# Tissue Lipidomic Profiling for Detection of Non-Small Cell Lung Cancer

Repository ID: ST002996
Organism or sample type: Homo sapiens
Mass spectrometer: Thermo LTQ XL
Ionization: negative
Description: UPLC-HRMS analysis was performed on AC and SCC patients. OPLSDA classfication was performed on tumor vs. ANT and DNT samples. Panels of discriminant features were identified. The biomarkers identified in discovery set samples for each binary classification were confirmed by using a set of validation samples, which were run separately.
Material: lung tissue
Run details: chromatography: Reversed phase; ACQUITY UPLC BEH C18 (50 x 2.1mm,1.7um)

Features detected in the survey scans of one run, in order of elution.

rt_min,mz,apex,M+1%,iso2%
6.56,187.1315,7.5e4,-,-
6.56,600.5193,7.4e4,-,-
6.58,606.5081,6.7e4,-,-
6.62,767.5295,2.3e5,-,-
6.64,188.0088,1.4e5,-,-
6.64,697.5008,9.8e4,-,-
6.64,193.3845,7.4e4,-,-
6.64,834.5671,5.9e4,-,-
6.67,133.9979,4.6e5,-,-
6.67,594.5093,1.3e5,-,-
6.67,169.9982,6.2e4,-,-
6.67,367.2634,5.2e4,-,-
6.71,158.0345,3.6e4,-,-
6.73,690.4977,8.3e4,-,-
6.73,773.4712,8.0e4,-,-
6.76,736.5488,2.3e5,44,-
6.76,598.5044,1.7e5,-,-
6.76,182.0175,7.4e4,-,-
6.78,838.5471,3.5e5,-,-
6.78,210.0045,1.1e5,-,-
6.78,847.4418,9.9e4,-,-
6.78,851.5642,7.9e4,-,-
6.78,773.4385,7.5e4,-,-
6.78,866.5889,7.4e4,-,-
6.78,208.0252,7.3e4,-,-
6.81,760.5477,3.1e5,-,-
6.81,696.4953,1.3e5,-,-
6.81,212.0202,1.1e5,-,-
6.81,294.1784,6.8e4,-,-
6.81,158.0808,5.0e4,-,-
6.85,793.5007,9.3e4,-,-
6.85,907.6216,8.1e4,-,-
6.85,196.9830,7.6e4,-,-
6.85,122.0231,6.9e4,-,-
6.85,213.9881,5.0e4,-,-
6.85,459.3264,3.9e4,-,-
6.87,133.9979,4.9e5,-,-
6.87,201.0041,1.1e5,-,-
6.87,930.6213,8.3e4,-,-
6.90,183.0298,1.1e5,-,-
6.90,234.0146,8.5e4,-,-
6.90,192.0217,6.6e4,-,-
6.90,228.0151,6.1e4,-,-
6.92,187.9405,2.4e5,-,-
6.92,808.5102,1.4e5,-,-
6.92,151.9973,9.7e4,-,-
6.92,896.5710,9.7e4,-,-
6.95,773.4585,1.7e5,41,-
6.95,213.0041,8.0e4,-,-
6.95,180.0302,8.0e4,-,-
6.95,747.4580,7.1e4,-,-
6.95,144.0188,6.6e4,-,-
6.95,782.4963,6.1e4,-,-
6.99,820.5202,7.7e4,-,-
6.99,151.0134,6.8e4,-,-
6.99,236.1043,6.6e4,-,-
6.99,227.0199,6.5e4,-,-
6.99,171.0185,5.8e4,-,-
6.99,155.0348,4.9e4,-,-
7.01,566.5146,6.3e4,-,-
7.01,135.0014,6.3e4,-,-
7.01,149.0228,4.0e4,-,-
7.04,762.5623,4.9e5,45,-
7.04,895.5684,1.3e5,-,-
7.04,238.8906,6.1e4,-,-
7.04,215.0196,5.7e4,-,-
7.04,171.0650,4.5e4,-,-
7.06,231.9306,4.1e5,-,-
7.06,864.6096,4.0e5,54,-
7.06,161.0090,1.3e5,-,-
7.06,207.9988,1.2e5,-,-
7.06,843.5907,8.3e4,-,-
7.06,176.9928,7.7e4,-,-
7.06,851.5629,6.0e4,-,-
7.06,233.1537,5.5e4,-,-
7.06,249.9772,5.3e4,-,-
7.09,136.0136,1.0e5,-,-
7.09,113.0227,4.6e4,-,-
7.09,423.3268,3.2e4,-,-
7.13,133.9980,5.5e5,-,-
7.13,106.0030,1.1e5,-,-
7.13,179.0084,1.1e5,-,-
7.13,160.0138,9.1e4,-,-
7.13,138.0181,6.2e4,-,-
7.15,824.5811,1.4e5,-,-
7.15,146.0345,7.4e4,-,-
7.15,794.5654,6.7e4,-,-
7.15,141.0191,6.6e4,-,-
7.15,231.9988,5.9e4,-,-
7.15,130.0493,5.2e4,-,-
7.15,155.0083,5.0e4,-,-
7.18,873.4570,8.3e4,-,-
7.18,201.1119,4.0e4,-,-
7.20,203.0198,1.3e5,-,-
7.20,176.0087,1.1e5,-,-
7.20,193.0142,4.6e4,-,-
7.20,204.9878,4.6e4,-,-
7.22,164.9927,1.0e5,-,-
7.22,459.3257,6.7e4,-,-
7.22,119.0234,6.5e4,-,-
7.22,163.0135,6.1e4,-,-
7.22,869.5522,5.9e4,-,-
7.22,897.5774,5.6e4,-,-
7.22,817.6116,4.6e4,-,-
7.22,505.3314,4.1e4,-,-
7.26,136.9976,1.8e5,-,-
7.26,177.0040,7.5e4,-,-
7.26,134.8636,5.5e4,-,-
7.26,221.0236,5.0e4,-,-
7.26,207.0498,4.8e4,-,-
7.27,242.1752,8.2e4,-,-
7.27,159.0014,4.0e4,-,-
7.31,132.8663,8.8e4,-,-
7.31,139.0133,2.9e4,-,-
7.33,791.5398,1.7e5,-,-
7.33,763.5967,8.9e4,-,-
7.33,135.0184,6.5e4,-,-
7.33,367.2633,6.5e4,-,-
7.35,790.4994,1.0e5,-,-
7.35,229.0244,9.9e4,-,-
7.35,129.0177,8.4e4,-,-
7.35,159.0648,8.1e4,-,-
7.38,789.5367,3.3e5,-,-
7.38,173.0805,7.0e4,-,-
7.38,145.0491,6.9e4,-,-
7.40,626.5355,1.8e5,47,-
7.40,145.6282,1.4e5,-,-
7.40,722.4268,1.1e5,-,-
7.40,218.0096,8.1e4,-,-
7.44,582.5576,2.7e5,-,-
7.44,582.4480,1.1e5,-,-
7.44,158.9740,1.0e5,-,-
7.44,180.8800,5.6e4,-,-
7.46,239.0587,2.5e5,-,-
7.46,180.6292,1.2e5,-,-
7.46,303.2320,9.1e4,-,-
7.46,211.0354,8.3e4,-,-
7.46,723.4599,6.1e4,-,-
7.48,1025.2512,5.6e5,84,100
7.51,165.0394,5.1e5,-,-
7.51,223.0273,3.7e5,-,-
7.51,149.0080,2.3e5,-,-
7.53,822.5862,3.0e5,58,-
7.53,726.5246,2.2e5,-,-
7.53,313.0777,2.1e5,-,-
7.53,723.4489,1.3e5,-,-
7.53,778.4443,1.1e5,-,-
7.53,621.5202,8.1e4,-,-
7.53,161.9930,7.6e4,-,-
7.56,778.4850,5.1e5,49,-
7.56,752.5212,5.0e5,-,-
7.56,911.5626,4.5e5,47,-
7.56,778.4646,2.2e5,-,-
7.56,779.5013,1.2e5,-,-
7.58,115.9190,9.2e4,-,-
7.58,148.0137,6.2e4,-,-
7.60,846.5458,3.5e5,45,-
7.60,768.5310,2.5e5,36,-
7.60,598.4961,1.5e5,-,-
7.60,775.4536,1.5e5,-,-
7.60,194.8920,1.2e5,-,-
7.64,676.5128,3.7e5,-,-
7.64,753.5247,2.9e5,41,-
7.64,194.6412,2.2e5,-,-
7.64,193.8885,1.5e5,-,-
7.64,139.0055,1.1e5,-,-
7.64,194.1393,8.6e4,-,-
7.66,719.5404,4.4e5,24,-
7.66,849.5471,4.1e5,66,-
7.66,899.5636,2.5e5,47,-
7.66,672.4965,2.3e5,-,-
7.66,255.2320,1.1e5,-,-
7.66,128.0337,7.0e4,-,-
7.69,819.5169,4.9e5,49,-
7.69,203.1374,6.6e4,-,-
7.71,897.5855,1.5e5,-,-
7.71,875.5652,1.4e5,-,-
7.71,849.6052,1.2e5,-,-
7.73,769.5014,3.4e5,-,-
7.73,715.5740,1.2e5,-,-
7.77,744.5544,4.2e5,41,-
7.77,778.4984,2.1e5,-,-
7.79,770.5337,5.0e5,-,-
7.79,880.6051,4.8e5,66,-
7.79,701.5107,4.2e5,42,-
7.79,135.0297,1.7e5,-,-
7.79,848.6016,1.7e5,-,-
7.79,677.5159,1.4e5,-,-
7.79,675.4964,1.0e5,-,-
7.82,796.5480,3.5e5,-,-
7.82,827.5693,1.8e5,-,-
7.82,201.1451,9.8e4,-,-
7.84,801.6113,5.2e5,54,19
7.84,808.5869,2.3e5,-,-
7.84,135.0185,5.5e4,-,-
7.86,805.4998,1.5e5,-,-
7.89,827.6265,3.4e5,55,-
7.89,581.5249,2.4e5,-,-
7.89,702.5429,2.1e5,-,-
7.89,772.5509,1.8e5,-,-
